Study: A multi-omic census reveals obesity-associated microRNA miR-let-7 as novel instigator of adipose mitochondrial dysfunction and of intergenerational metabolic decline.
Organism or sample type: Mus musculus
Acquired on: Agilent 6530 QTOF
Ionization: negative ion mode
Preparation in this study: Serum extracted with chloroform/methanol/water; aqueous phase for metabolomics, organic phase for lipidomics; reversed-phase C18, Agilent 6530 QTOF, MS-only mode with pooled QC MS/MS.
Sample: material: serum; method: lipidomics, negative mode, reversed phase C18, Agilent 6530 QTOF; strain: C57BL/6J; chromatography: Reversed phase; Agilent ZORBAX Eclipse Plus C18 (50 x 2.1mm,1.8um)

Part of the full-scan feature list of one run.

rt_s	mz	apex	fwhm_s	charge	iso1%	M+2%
169	425.224	1.2e3	3	-	-	-
169	655.243	1.1e3	6	-	-	-
169	769.460	2.8e3	4	1	55	26
169	573.244	2.7e3	6	-	-	-
169	689.250	2.3e3	9	1	34	-
169	412.213	1.9e3	7	-	-	-
169	668.405	1.5e3	5	-	-	-
169	469.264	1.5e3	6	-	-	-
169	735.468	1.5e3	5	-	-	-
169	401.214	1.5e3	5	-	-	-
169	851.464	1.2e3	4	1	62	-
170	388.214	2.3e3	5	-	-	-
170	641.411	1.1e3	12	-	-	-
170	549.243	3.2e3	5	1	31	-
170	277.195	1.7e3	7	-	-	-
170	319.232	1.5e3	25	-	-	-
170	371.223	1.4e3	5	-	-	-
171	543.224	1.3e3	5	-	-	-
171	225.011	1.1e3	4	-	-	-
171	631.244	1.4e3	6	-	-	-
171	729.451	1.3e3	9	1	53	-
171	300.013	1.1e3	10	-	-	-
171	765.529	1.1e3	5	-	-	-
171	729.461	1.1e3	5	1	62	63
172	423.153	1.7e3	9	-	-	-
172	197.053	1.5e3	4	-	-	-
172	419.231	1.1e3	4	-	-	-
172	101.005	1.8e3	2	-	-	-
172	844.535	1.7e3	5	1	63	-
172	223.141	1.4e3	6	-	-	-
173	493.336	1.8e3	5	1	41	-
173	217.120	1.6e3	4	-	-	-
173	155.028	1.2e3	6	-	-	-
173	352.215	1.1e3	8	-	-	-
173	291.205	1.7e3	5	-	-	-
173	233.029	1.4e3	8	-	-	-
173	101.935	1.2e3	9	-	-	-
173	847.535	1.1e3	2	-	-	-
174	225.006	1.8e3	3	-	-	-
174	475.211	1.4e3	21	-	-	-
174	627.018	1.8e3	9	-	-	-
174	155.003	1.6e3	19	-	-	-
174	441.257	1.4e3	4	-	-	-
174	752.493	1.2e3	6	-	-	-
175	551.032	1.8e3	11	-	-	-
175	195.085	1.2e3	10	-	-	-
175	234.976	1.2e3	7	-	-	-
175	335.039	1.2e3	3	-	-	-
175	636.422	1.7e3	6	1	43	-
176	499.173	3.2e3	8	-	-	-
176	113.073	2.7e3	22	-	-	-
176	388.031	1.3e3	14	-	-	-
176	340.129	1.1e3	5	-	-	-
176	621.002	1.1e3	10	-	-	-
176	709.022	1.2e3	8	-	-	-
177	574.412	1.4e3	6	-	-	-
177	508.356	2.2e3	5	-	-	-
177	422.141	1.8e3	10	-	-	-
177	158.938	1.3e3	8	-	-	-
177	633.036	1.1e3	7	-	-	-
178	576.429	1.6e3	7	-	-	-
179	118.971	1.1e3	27	-	-	-
179	685.432	2.0e3	7	1	55	69
179	624.393	1.4e3	8	1	59	-
180	747.253	1.7e3	8	-	-	-
180	557.455	1.6e3	5	1	52	-
180	607.454	1.2e3	4	-	-	-
180	669.423	1.1e3	2	-	-	-
180	341.111	3.1e3	27	-	-	-
180	639.457	1.9e3	5	-	-	-
180	321.000	1.4e3	13	-	-	-
180	715.446	1.2e3	5	-	-	-
180	474.214	1.2e3	2	-	-	-
180	721.460	1.1e3	8	-	-	-
180	377.094	1.1e3	34	-	-	-
180	398.239	1.1e3	2	-	-	-
181	596.366	2.7e3	5	-	-	-
181	1057.685	2.3e3	4	1	58	27
181	597.366	2.2e3	4	-	-	-
181	479.255	2.1e3	6	-	-	-
181	340.126	2.1e3	6	-	-	-
181	449.250	2.0e3	8	-	-	-
181	405.223	2.0e3	6	-	-	-
181	487.232	1.9e3	5	-	-	-
181	493.255	1.8e3	5	-	-	-
181	319.238	1.7e3	9	-	-	-
181	735.463	1.7e3	9	-	-	-
181	607.466	1.4e3	4	-	-	-
181	599.219	1.4e3	7	-	-	-
181	713.438	1.4e3	6	-	-	-
181	767.442	1.3e3	7	-	-	-
181	423.136	1.3e3	3	-	-	-
181	675.465	1.2e3	3	1	52	-
181	1019.453	1.2e3	7	-	-	-
181	381.236	1.2e3	3	-	-	-
181	803.498	1.1e3	7	-	-	-
181	735.220	1.1e3	8	-	-	-
181	351.225	3.1e3	6	-	-	-
181	116.973	3.0e3	35	-	-	-
181	376.102	2.9e3	13	-	-	-
181	969.666	2.7e3	4	1	78	-
181	1176.233	2.7e3	6	1	46	-
181	197.964	2.5e3	16	-	-	-
181	887.661	2.4e3	4	1	60	-
181	1133.673	1.6e3	4	1	61	-
181	531.252	1.5e3	7	-	-	-
181	358.996	1.4e3	12	-	-	-
181	455.108	1.3e3	8	-	-	-
181	482.154	1.2e3	13	-	-	-
181	315.192	1.2e3	5	-	-	-
181	795.443	1.1e3	3	1	51	63
181	365.254	1.1e3	6	-	-	-
181	378.099	1.1e3	28	-	-	-
182	397.245	3.1e3	7	1	38	-
182	473.212	3.0e3	7	-	-	-
182	975.681	2.9e3	5	1	59	27
182	1051.668	2.9e3	4	1	70	34
182	517.218	2.5e3	6	1	30	-
182	937.454	2.1e3	6	1	51	-
182	225.005	2.1e3	4	-	-	-
182	422.223	2.0e3	5	-	-	-
182	631.428	1.9e3	5	1	52	47
182	155.002	1.7e3	16	-	-	-
182	943.472	1.7e3	6	1	61	-
182	477.199	1.6e3	7	-	-	-
182	403.122	1.3e3	5	-	-	-
182	849.442	1.2e3	3	-	-	-
182	653.221	1.1e3	6	-	-	-
182	931.440	1.1e3	5	-	-	-
182	637.218	1.1e3	4	-	-	-
182	224.026	2.9e3	63	-	-	-
182	253.033	2.0e3	23	-	-	-
182	401.135	1.7e3	27	-	-	-
182	531.257	1.7e3	5	-	-	-
182	689.464	1.4e3	4	-	-	-
182	315.188	1.4e3	6	-	-	-
182	1139.687	1.2e3	5	-	-	-
182	559.205	1.2e3	5	-	-	-
182	431.181	1.1e3	4	-	-	-
182	643.235	1.1e3	8	-	-	-
182	580.365	1.1e3	10	-	-	-
183	306.027	2.2e3	29	-	-	-
183	555.216	2.0e3	7	-	-	-
183	447.347	1.6e3	11	-	-	-
183	395.205	1.4e3	5	-	-	-
183	750.534	2.8e3	5	1	55	-
183	323.221	2.8e3	9	-	-	-
183	422.134	1.9e3	5	-	-	-
183	375.181	1.3e3	29	-	-	-
183	642.426	1.1e3	5	-	-	-
183	113.103	1.1e3	3	-	-	-
184	741.234	2.2e3	9	-	-	-
184	291.200	2.2e3	18	-	-	-
184	583.466	1.3e3	4	-	-	-
184	277.188	2.0e3	27	-	-	-
184	469.263	1.9e3	3	-	-	-
184	823.235	1.5e3	8	-	-	-
184	665.464	1.2e3	5	1	53	-
185	217.121	1.8e3	9	-	-	-
185	358.998	1.5e3	17	-	-	-
185	509.332	1.5e3	4	-	-	-
185	195.085	1.3e3	2	-	-	-
185	171.098	1.2e3	3	-	-	-
185	819.522	1.1e3	6	-	-	-
185	300.010	1.1e3	5	-	-	-
186	641.419	2.7e3	11	1	49	-
186	242.179	1.9e3	4	-	-	-
186	551.032	1.7e3	8	-	-	-
186	393.273	1.1e3	4	-	-	-
186	335.034	1.1e3	2	-	-	-
186	373.013	1.5e3	9	-	-	-
187	374.994	1.4e3	13	-	-	-
187	423.154	1.4e3	3	-	-	-
187	139.003	1.1e3	5	-	-	-
187	545.015	2.3e3	8	-	-	-
187	239.097	2.2e3	4	-	-	-
187	759.494	1.8e3	5	1	45	-
187	269.090	1.2e3	9	-	-	-
187	620.446	1.2e3	5	-	-	-
187	715.037	1.2e3	4	-	-	-
187	621.001	1.2e3	6	-	-	-
187	538.999	1.1e3	8	-	-	-
188	499.176	2.4e3	5	-	-	-
188	138.019	1.2e3	8	-	-	-
188	709.021	1.1e3	5	-	-	-
188	627.018	1.9e3	7	-	-	-
188	619.392	1.5e3	6	-	-	-
189	293.246	1.7e3	4	-	-	-
189	490.355	1.5e3	4	-	-	-
190	493.258	1.8e3	4	-	-	-
190	576.431	1.7e3	6	1	41	-
190	723.471	1.9e3	8	-	-	-
191	559.468	3.1e3	8	1	35	-
191	546.420	2.6e3	5	1	44	-
191	715.482	1.9e3	3	1	49	-
191	633.483	2.0e3	2	1	53	-
191	776.546	1.9e3	4	1	64	-
191	443.252	1.3e3	3	-	-	-
191	611.267	1.1e3	6	-	-	-
192	431.239	2.8e3	7	-	-	-
